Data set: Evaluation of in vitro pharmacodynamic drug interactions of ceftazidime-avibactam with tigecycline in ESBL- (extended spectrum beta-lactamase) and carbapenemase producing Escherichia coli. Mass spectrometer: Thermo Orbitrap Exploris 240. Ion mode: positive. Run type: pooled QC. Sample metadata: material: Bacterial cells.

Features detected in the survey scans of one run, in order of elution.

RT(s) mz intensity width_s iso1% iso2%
444 506.3330 8.0e5 5 28 -
444 461.2604 6.9e5 5 - -
444 347.1709 6.3e5 5 - -
444 594.3122 6.1e5 4 - -
444 452.2134 5.6e5 7 - -
445 401.2868 2.6e6 6 23 -
445 371.2286 2.1e6 6 17 -
445 440.2136 1.7e6 5 19 -
445 493.2376 1.3e6 6 16 -
445 313.1214 9.9e5 7 - -
445 475.2393 9.5e5 5 - -
445 500.3548 9.1e5 7 23 -
445 387.1396 8.9e5 5 - -
445 612.3341 8.4e5 22 - -
446 460.3124 4.8e6 6 19 -
446 183.1126 3.1e6 10 20 -
446 299.1000 2.6e6 5 12 -
446 154.0861 7.8e5 24 - -
446 373.2806 7.7e5 11 - -
446 502.2865 7.6e5 5 - -
447 509.2113 3.2e6 4 20 -
447 581.3283 3.1e6 4 36 -
447 312.1526 2.8e6 5 14 -
447 74.0599 1.6e6 6 - -
447 489.3025 1.5e6 4 28 -
447 271.1528 1.2e6 4 - -
447 367.2166 6.9e5 6 - -
448 452.1902 3.1e6 6 22 -
448 376.1265 2.2e6 4 - -
448 143.0813 1.2e6 8 - -
448 404.1691 1.1e6 6 21 -
448 221.1376 1.1e6 6 - -
448 241.1156 1.0e6 6 - -
448 291.0740 9.1e5 4 - -
448 396.1640 8.6e5 4 - -
448 219.1276 7.2e5 11 - -
448 650.2899 7.2e5 7 47 -
448 438.1744 7.1e5 4 - -
448 565.2372 6.9e5 4 - -
448 351.0771 6.6e5 5 - -
448 425.1795 5.8e5 5 - -
449 366.0824 2.7e6 3 - -
449 400.2075 1.9e6 6 23 -
449 584.2089 1.4e6 4 - -
449 219.1407 1.3e6 6 - -
449 219.1393 1.0e6 6 - -
449 275.1386 7.6e5 5 - -
449 507.2110 6.4e5 5 - -
449 251.0791 5.8e5 4 - -
449 513.1717 5.1e6 4 - -
449 622.1642 3.2e6 4 - -
449 346.1969 2.5e6 6 15 -
449 483.1613 1.6e6 4 - -
449 521.1170 1.5e6 3 - -
449 265.0349 1.4e6 5 - -
450 345.1442 7.3e6 6 20 -
450 147.0439 1.6e6 13 17 -
450 514.0747 7.7e5 4 - -
450 384.1527 6.7e5 5 - -
450 257.1129 5.8e5 5 - -
451 136.0755 6.7e6 11 9 -
451 323.0571 3.7e6 6 11 7
451 188.1011 2.9e6 11 - -
451 123.0439 1.9e6 11 - -
451 433.2191 1.2e6 7 26 -
451 210.0638 1.1e6 5 - -
451 119.0490 1.0e6 13 - -
451 490.1459 8.4e5 6 24 -
451 171.0746 8.0e5 10 - -
452 420.1528 5.1e6 7 19 7
452 104.0705 2.7e6 9 - -
452 333.0845 2.2e6 5 16 -
452 440.1660 1.8e6 5 24 -
452 555.1328 1.6e6 4 23 -
452 284.1004 1.3e6 5 - -
452 62.0599 1.0e6 7 - -
452 371.0403 7.6e5 5 17 -
452 297.0481 7.4e5 6 - -
452 477.0222 6.2e5 6 - -
453 335.0039 5.6e6 6 11 13
453 382.1372 4.9e6 5 16 5
453 259.0922 2.8e6 6 12 -
453 458.1085 1.3e6 6 17 13
453 517.1770 1.1e6 4 25 -
453 420.0930 9.3e5 5 - -
453 593.0886 7.7e5 4 - -
454 372.9598 1.8e6 6 14 24
455 104.0705 4.8e6 7 5 -
455 87.0439 1.3e6 6 - -
455 122.9243 1.1e6 6 - -
455 329.0297 5.8e5 8 - -
456 90.0548 2.3e6 6 - -
456 570.3237 1.8e6 6 30 -
457 435.2711 6.3e6 6 22 4
457 407.2650 5.9e6 7 20 2
457 281.1007 5.0e6 5 10 7
457 292.1168 2.6e6 4 - -
457 120.0806 2.3e6 14 - -
457 400.2009 1.4e6 4 - -
457 239.1540 1.4e6 5 - -
457 445.2208 1.2e6 6 27 -
457 473.2268 9.3e5 6 28 -
457 247.1287 8.3e5 5 - -
457 439.2426 5.8e5 6 - -
458 265.0349 1.5e6 5 11 16
458 164.0915 1.3e6 4 - -
458 254.1610 7.8e5 4 - -
458 244.2130 7.3e5 6 - -
458 146.0810 7.0e5 4 - -
458 144.1017 6.2e5 25 - -
460 90.0548 2.1e6 6 5 -
460 433.2191 9.9e5 6 - -
460 313.1634 6.4e5 4 - -
460 338.1708 6.2e5 6 - -
461 275.2074 5.8e6 22 11 -
461 509.2116 2.1e6 5 25 -
461 404.1692 1.5e6 4 - -
461 411.2364 1.2e6 4 - -
461 225.1708 6.0e5 5 - -
461 521.2478 5.8e5 5 - -
462 233.1494 6.1e6 7 11 -
462 289.0616 4.5e6 4 - -
462 328.1265 1.3e6 6 - -
462 592.2483 1.2e6 4 25 -
462 226.1184 5.7e5 5 - -
462 366.2133 6.6e6 13 20 2
462 420.1528 2.2e6 6 17 6
462 90.0548 2.0e6 10 5 -
462 454.3020 2.0e6 20 24 -
462 303.2023 1.7e6 6 14 -
462 571.2649 1.4e6 7 24 -
462 500.3549 1.1e6 7 27 -
462 427.2548 1.0e6 6 26 -
462 471.2556 8.1e5 8 22 -
462 273.0877 6.5e5 4 - -
462 190.0531 5.8e5 5 - -
464 447.2446 1.1e6 6 24 -
464 373.2078 6.6e5 6 - -
465 225.0980 6.0e6 7 10 2
465 173.1283 2.7e6 6 - -
465 290.1708 2.1e6 6 13 -
465 201.1232 1.9e6 7 10 -
466 150.0581 7.0e6 9 - -
466 277.0850 1.2e6 6 13 -
466 215.1269 1.1e6 5 - -
466 462.1980 9.1e5 6 28 -
467 199.1076 1.5e6 6 13 -
467 143.0813 1.4e6 7 - -
467 300.2027 1.1e6 6 18 -
467 173.0919 1.0e6 6 - -
467 740.3924 6.1e5 9 37 -
468 272.1966 2.6e6 10 16 -
468 554.2923 1.6e6 9 27 -
468 555.3856 1.3e6 12 32 -
468 400.2077 1.1e6 9 26 -
468 259.1530 9.1e5 5 - -
468 304.1863 5.9e5 5 - -
469 405.2130 4.0e6 13 21 3
469 570.3238 4.0e6 8 31 -
469 246.1447 1.7e6 5 - -
469 452.1902 1.0e6 7 18 -
469 129.1021 7.3e5 6 - -
469 157.0970 6.8e5 6 - -
470 117.0738 3.6e6 8 - -
470 359.2650 2.9e6 16 - -
470 364.1976 1.1e6 7 20 -
471 341.1816 2.2e6 6 25 -
471 721.3865 7.8e5 14 - -
471 424.2075 6.2e5 7 32 -
471 271.1530 5.7e5 5 - -
472 230.1497 3.7e6 7 11 -
472 302.1707 1.4e6 5 17 -
473 222.0759 2.3e6 6 12 -
473 412.1823 8.0e5 5 - -
474 483.2920 6.3e6 8 24 4
474 428.2136 2.6e6 6 23 -
474 305.1340 8.9e5 8 - -
474 398.1685 8.0e5 7 23 -
474 778.4078 8.0e5 13 41 14
474 148.0967 6.8e5 9 - -
475 546.3127 1.5e6 5 24 -
475 719.4172 1.4e6 5 31 -
475 213.1596 9.2e5 6 - -
475 227.6547 9.1e5 20 29 -
475 143.1177 7.7e5 6 - -
475 260.1602 6.6e5 8 - -
475 72.0806 7.1e6 11 - -
475 90.0548 1.8e6 9 - -
475 462.1979 9.5e5 6 - -
475 352.1535 5.9e5 10 18 -
477 598.3301 1.1e6 10 25 10
477 378.1694 6.0e5 5 - -
478 320.1813 1.1e6 8 11 -
479 357.2130 3.2e6 9 18 -
479 277.1180 3.1e6 6 14 -
479 535.2503 2.2e6 15 29 -
479 879.4554 1.4e6 12 50 -
479 674.3497 7.2e5 10 35 -
479 346.1968 5.6e5 5 - -
480 175.1075 5.9e6 6 8 -
